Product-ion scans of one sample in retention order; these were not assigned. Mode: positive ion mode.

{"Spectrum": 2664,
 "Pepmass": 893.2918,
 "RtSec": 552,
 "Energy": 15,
 "msms": {"774.6199": 91, "775.2661": 77, "777.7327": 76, "808.2664": 75, "817.1967": 86, "827.2700": 74, "835.6894": 93, "836.8042": 90, "839.8756": 68, "861.3491": 66, "863.4595": 74, "868.2427": 97, "869.1254": 77, "870.8763": 70, "871.7112": 92, "875.1494": 79, "882.9170": 100, "884.1576": 66}}

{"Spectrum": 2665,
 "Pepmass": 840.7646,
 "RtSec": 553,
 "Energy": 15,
 "msms": {"84.0442": 39, "84.0812": 57, "86.0968": 68, "120.0805": 52, "129.1030": 100, "725.6128": 76, "774.4930": 43, "775.5388": 43, "799.1367": 55, "808.4440": 39, "816.6389": 41, "824.4956": 40, "824.5563": 41, "830.1228": 42, "833.0500": 50, "835.4295": 53, "835.6113": 51, "839.2008": 67}}

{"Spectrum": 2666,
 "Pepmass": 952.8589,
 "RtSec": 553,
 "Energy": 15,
 "msms": {"86.0966": 39, "88.0314": 100, "809.7485": 33, "821.1827": 35, "842.5176": 35, "862.1035": 36, "880.1654": 45, "881.5155": 65, "908.0970": 39, "919.8809": 56, "921.6484": 75, "937.1674": 57, "941.8378": 40, "942.1232": 54, "942.2900": 41, "950.5739": 41, "951.0973": 33, "951.2838": 42}}

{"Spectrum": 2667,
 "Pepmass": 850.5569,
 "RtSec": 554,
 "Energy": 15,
 "msms": {"84.0814": 62, "86.0965": 61, "120.0801": 50, "129.1043": 57, "136.0763": 50, "624.2035": 51, "676.3694": 50, "709.4906": 92, "753.8948": 51, "759.4500": 100, "779.7868": 53, "792.2670": 83, "793.5363": 48, "812.1581": 60, "815.3043": 53, "841.0292": 59, "842.2093": 52, "847.9611": 88}}

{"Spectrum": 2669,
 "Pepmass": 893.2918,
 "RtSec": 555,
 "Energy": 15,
 "msms": {"84.0807": 42, "120.0819": 37, "770.5317": 65, "795.7175": 51, "824.9958": 55, "839.7578": 36, "841.4497": 50, "873.6306": 74, "877.8225": 36, "878.3120": 50, "881.4818": 53, "881.8066": 46, "882.0524": 100, "882.4305": 69, "884.5287": 52, "886.9275": 54, "890.1293": 40, "890.6010": 38}}

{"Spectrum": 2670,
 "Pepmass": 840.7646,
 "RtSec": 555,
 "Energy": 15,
 "msms": {"70.0647": 38, "86.0976": 43, "120.0817": 66, "641.4028": 44, "704.3281": 46, "705.3903": 54, "773.3733": 48, "795.5757": 43, "797.9150": 40, "803.9202": 44, "817.5424": 43, "819.7782": 100, "821.0251": 59, "825.4228": 45, "828.8059": 70, "830.0919": 57, "833.8633": 62, "839.0609": 52}}

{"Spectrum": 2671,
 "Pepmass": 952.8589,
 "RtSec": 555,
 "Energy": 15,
 "msms": {"789.8742": 39, "798.2842": 54, "824.4963": 48, "834.9708": 61, "871.5663": 43, "876.8522": 56, "888.8821": 42, "894.2877": 100, "903.1592": 37, "923.6584": 65, "926.7287": 47, "933.0386": 39, "936.9576": 49, "940.8306": 45, "942.1766": 40, "942.7806": 63, "943.1603": 46, "949.4182": 43}}

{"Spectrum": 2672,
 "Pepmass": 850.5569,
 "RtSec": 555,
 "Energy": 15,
 "msms": {"84.0815": 58, "86.0965": 57, "120.0814": 100, "651.3327": 53, "677.7241": 81, "693.5357": 44, "725.2310": 44, "772.0609": 52, "781.3022": 60, "785.1912": 61, "792.5565": 43, "818.9365": 53, "832.3622": 71, "834.2120": 54, "838.4133": 45, "839.1787": 50, "840.7601": 42, "845.9964": 61}}

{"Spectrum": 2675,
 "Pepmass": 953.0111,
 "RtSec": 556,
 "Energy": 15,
 "msms": {"62.0650": 54, "477.5411": 77, "740.2968": 54, "775.8702": 46, "849.4246": 79, "861.2078": 87, "867.7722": 54, "885.4723": 97, "886.1599": 58, "896.5122": 47, "897.4952": 100, "907.3426": 52, "916.8404": 57, "926.7017": 49, "943.1857": 51, "945.3580": 53, "945.5622": 61, "945.8556": 60}}

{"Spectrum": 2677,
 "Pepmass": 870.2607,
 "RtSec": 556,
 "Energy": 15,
 "msms": {"120.0813": 69, "672.7427": 64, "762.6190": 52, "775.6846": 53, "777.5593": 66, "783.9791": 56, "812.2830": 84, "821.0449": 98, "823.4919": 66, "826.3385": 57, "826.7020": 100, "835.9015": 50, "839.0288": 60, "839.6237": 96, "845.6204": 56, "864.9485": 62, "867.9269": 73, "868.4865": 87}}

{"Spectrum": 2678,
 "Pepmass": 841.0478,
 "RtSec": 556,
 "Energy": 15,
 "msms": {"120.0810": 59, "129.1035": 69, "244.7355": 56, "663.0325": 60, "677.5698": 59, "756.0340": 67, "763.6251": 100, "770.4211": 70, "784.6733": 64, "794.2466": 76, "807.8630": 81, "821.0860": 58, "824.4958": 64, "830.4457": 56, "836.7390": 75, "837.9075": 84, "839.0906": 57, "839.2126": 86}}

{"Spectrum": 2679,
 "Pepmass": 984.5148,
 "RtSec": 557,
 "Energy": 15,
 "msms": {"230.8404": 98, "725.1507": 50, "760.1077": 53, "861.5386": 52, "869.9208": 100, "902.7244": 55, "928.0887": 64, "936.0128": 49, "946.7542": 52, "947.1849": 59, "947.9012": 59, "961.3881": 53, "975.0389": 76, "976.1100": 85, "978.4671": 51, "980.2800": 55, "981.1865": 94, "982.1011": 58}}

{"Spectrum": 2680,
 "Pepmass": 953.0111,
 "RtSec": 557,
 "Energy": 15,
 "msms": {"190.9699": 51, "737.3511": 52, "803.4686": 37, "810.1974": 45, "821.0894": 36, "854.9500": 68, "879.6174": 65, "882.7937": 34, "902.4012": 35, "903.5980": 61, "921.5936": 42, "937.4551": 100, "942.0399": 66, "948.2759": 40, "949.6077": 44, "950.5554": 54, "951.1179": 57, "951.4666": 38}}

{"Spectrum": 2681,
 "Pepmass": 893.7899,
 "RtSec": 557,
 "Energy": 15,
 "msms": {"129.1026": 35, "707.7846": 48, "717.4384": 32, "754.2944": 39, "791.3727": 34, "812.6441": 31, "813.1416": 32, "818.9008": 44, "822.8625": 82, "845.5008": 30, "858.0762": 100, "867.1492": 33, "867.8885": 38, "868.6636": 31, "875.4561": 38, "888.8561": 47, "891.5729": 38, "891.9018": 33}}

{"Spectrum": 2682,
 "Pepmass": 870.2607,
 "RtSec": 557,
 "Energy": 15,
 "msms": {"86.0969": 97, "110.0706": 52, "615.6923": 48, "651.8800": 45, "704.4510": 100, "758.9801": 55, "768.0488": 61, "798.7874": 67, "814.7542": 52, "823.2152": 99, "823.7704": 48, "827.0114": 53, "830.2320": 44, "833.2049": 54, "834.0634": 63, "834.2946": 44, "862.5626": 77, "865.3387": 70}}

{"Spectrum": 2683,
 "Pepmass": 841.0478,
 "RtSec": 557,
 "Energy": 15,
 "msms": {"70.0661": 60, "84.0809": 88, "86.0978": 58, "120.0817": 84, "129.1024": 85, "136.0760": 54, "565.6479": 51, "717.4293": 58, "720.6444": 60, "773.5988": 81, "789.7125": 70, "810.9408": 100, "827.4481": 86, "830.9073": 56, "832.1151": 70, "839.0291": 79, "839.2953": 52, "839.3167": 93}}

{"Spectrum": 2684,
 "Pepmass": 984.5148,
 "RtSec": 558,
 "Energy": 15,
 "msms": {"86.0968": 39, "120.0831": 43, "661.4752": 47, "684.6141": 55, "718.0023": 66, "784.5177": 69, "885.7884": 45, "925.1329": 57, "941.9446": 100, "943.3904": 42, "945.2707": 46, "951.7823": 46, "959.1949": 60, "959.6821": 49, "962.9836": 49, "980.2113": 53, "981.4159": 65, "982.8288": 80}}

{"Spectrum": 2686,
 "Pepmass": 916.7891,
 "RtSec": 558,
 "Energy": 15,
 "msms": {"147.8571": 59, "452.8854": 59, "790.0371": 50, "822.7502": 100, "833.5103": 73, "837.4617": 58, "848.2402": 69, "853.9811": 73, "860.9807": 54, "871.3862": 57, "880.4508": 54, "882.1477": 53, "883.6448": 55, "884.2877": 51, "888.8301": 72, "893.7322": 64, "895.6071": 98, "902.8818": 49}}

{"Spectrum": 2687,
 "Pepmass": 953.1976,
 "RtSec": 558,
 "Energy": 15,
 "msms": {"745.8292": 100, "788.3608": 53, "822.5240": 52, "824.9945": 60, "833.4484": 50, "838.4401": 60, "840.7079": 50, "862.1193": 69, "899.3077": 55, "921.5619": 57, "923.9598": 54, "928.3506": 59, "939.2016": 70, "940.6968": 53, "941.9348": 75, "945.9615": 53, "948.5038": 74, "949.0410": 62}}

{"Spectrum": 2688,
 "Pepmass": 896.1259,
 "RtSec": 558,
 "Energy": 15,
 "msms": {"715.3639": 100, "724.0192": 94, "754.5553": 61, "772.8273": 65, "796.9879": 59, "802.7835": 65, "803.4923": 60, "808.4066": 93, "833.1188": 72, "850.6818": 53, "864.7883": 65, "867.9146": 48, "877.4036": 98, "878.4156": 57, "888.6282": 51, "893.1818": 51, "893.8480": 83, "894.5996": 72}}

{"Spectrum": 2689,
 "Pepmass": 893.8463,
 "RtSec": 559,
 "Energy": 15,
 "msms": {"84.0814": 68, "715.7409": 57, "750.2963": 61, "809.0689": 100, "842.8770": 54, "851.2714": 52, "865.2867": 51, "878.5404": 80, "883.6521": 67, "885.0420": 66, "887.0389": 47, "887.7291": 53, "888.0329": 49, "888.2541": 72, "890.6904": 58, "890.7222": 59, "891.6508": 93, "891.8234": 67}}

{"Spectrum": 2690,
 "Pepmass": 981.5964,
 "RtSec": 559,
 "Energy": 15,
 "msms": {"120.0814": 55, "142.9593": 55, "701.6520": 54, "828.7037": 47, "834.1032": 70, "885.9197": 51, "923.2158": 50, "924.1921": 65, "940.8747": 79, "944.7805": 71, "949.0353": 49, "949.2838": 70, "963.7490": 57, "964.5448": 56, "967.0722": 44, "973.1829": 48, "974.2907": 47, "977.2157": 100}}

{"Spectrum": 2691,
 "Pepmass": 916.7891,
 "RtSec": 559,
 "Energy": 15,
 "msms": {"120.0808": 55, "717.9734": 59, "720.3654": 40, "733.3938": 100, "764.4603": 41, "769.5180": 53, "782.7497": 47, "813.4353": 43, "828.9592": 70, "855.2390": 40, "858.9348": 40, "866.9487": 54, "878.0947": 40, "881.3364": 64, "886.4006": 42, "893.3126": 40, "913.4796": 77, "916.7851": 40}}

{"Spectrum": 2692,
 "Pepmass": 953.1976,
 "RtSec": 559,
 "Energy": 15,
 "msms": {"129.1025": 81, "655.8043": 71, "794.1337": 58, "799.0753": 55, "828.5500": 56, "832.7635": 82, "882.2068": 67, "893.6960": 71, "908.8480": 57, "919.9427": 81, "931.9160": 66, "932.8633": 54, "943.1655": 100, "943.7758": 56, "945.5331": 59, "946.6988": 68, "950.3222": 55, "950.7856": 66}}

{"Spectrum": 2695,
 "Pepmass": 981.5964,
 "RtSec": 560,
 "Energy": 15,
 "msms": {"598.9453": 36, "680.0032": 41, "786.9377": 40, "853.7408": 58, "874.8823": 69, "884.1144": 37, "893.1924": 39, "930.3022": 55, "936.6658": 44, "940.7969": 64, "948.5629": 46, "951.3453": 45, "951.6426": 37, "952.4028": 61, "965.5477": 100, "971.4614": 67, "975.9512": 52, "978.9487": 84}}

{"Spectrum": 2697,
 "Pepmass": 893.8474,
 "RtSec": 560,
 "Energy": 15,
 "msms": {"299.3272": 65, "697.0912": 61, "721.1100": 63, "759.0628": 72, "774.0180": 75, "792.7419": 92, "808.6924": 63, "854.4844": 76, "855.2183": 76, "860.7156": 85, "862.2451": 54, "874.6008": 91, "875.9199": 52, "879.3659": 100, "882.0201": 99, "882.4883": 51, "885.1180": 57, "893.8513": 65}}

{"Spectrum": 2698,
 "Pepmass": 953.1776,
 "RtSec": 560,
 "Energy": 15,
 "msms": {"129.1032": 33, "244.0895": 100, "772.7654": 31, "793.2010": 39, "842.0273": 76, "846.8979": 29, "858.3342": 28, "858.9020": 39, "903.1799": 35, "921.7487": 42, "926.4464": 52, "938.8600": 26, "940.0317": 29, "941.3500": 45, "941.6398": 34, "943.3030": 28, "946.0628": 30, "951.6554": 29}}

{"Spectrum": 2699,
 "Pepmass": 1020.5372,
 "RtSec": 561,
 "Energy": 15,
 "msms": {"778.1850": 83, "834.3735": 59, "887.9116": 48, "891.8303": 50, "927.4075": 44, "943.8436": 42, "953.9017": 56, "958.5303": 61, "964.2875": 60, "964.3870": 75, "980.1798": 60, "989.6085": 47, "999.1260": 67, "999.8384": 46, "1001.1658": 81, "1004.6345": 56, "1006.1265": 49, "1008.7830": 100}}

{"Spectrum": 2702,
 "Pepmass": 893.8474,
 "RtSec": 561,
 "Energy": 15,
 "msms": {"120.0815": 34, "715.7576": 40, "756.9056": 37, "795.4955": 49, "806.4802": 44, "827.5934": 48, "848.8973": 38, "850.4696": 100, "860.0497": 56, "861.7552": 36, "863.5058": 33, "869.7789": 44, "875.0221": 57, "884.9470": 34, "886.9413": 41, "887.0012": 57, "890.5222": 44, "893.8414": 81}}

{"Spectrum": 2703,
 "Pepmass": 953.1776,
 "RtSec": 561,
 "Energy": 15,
 "msms": {"86.0983": 44, "121.1506": 100, "717.4324": 58, "811.1804": 69, "812.7125": 51, "854.3686": 47, "866.2854": 45, "915.6561": 69, "916.1173": 83, "921.5607": 44, "931.1511": 53, "932.2933": 45, "936.1630": 54, "939.6345": 50, "940.6165": 47, "943.3934": 88, "948.7396": 54, "949.0988": 53}}

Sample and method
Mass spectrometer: Waters SYNAPT G2-S
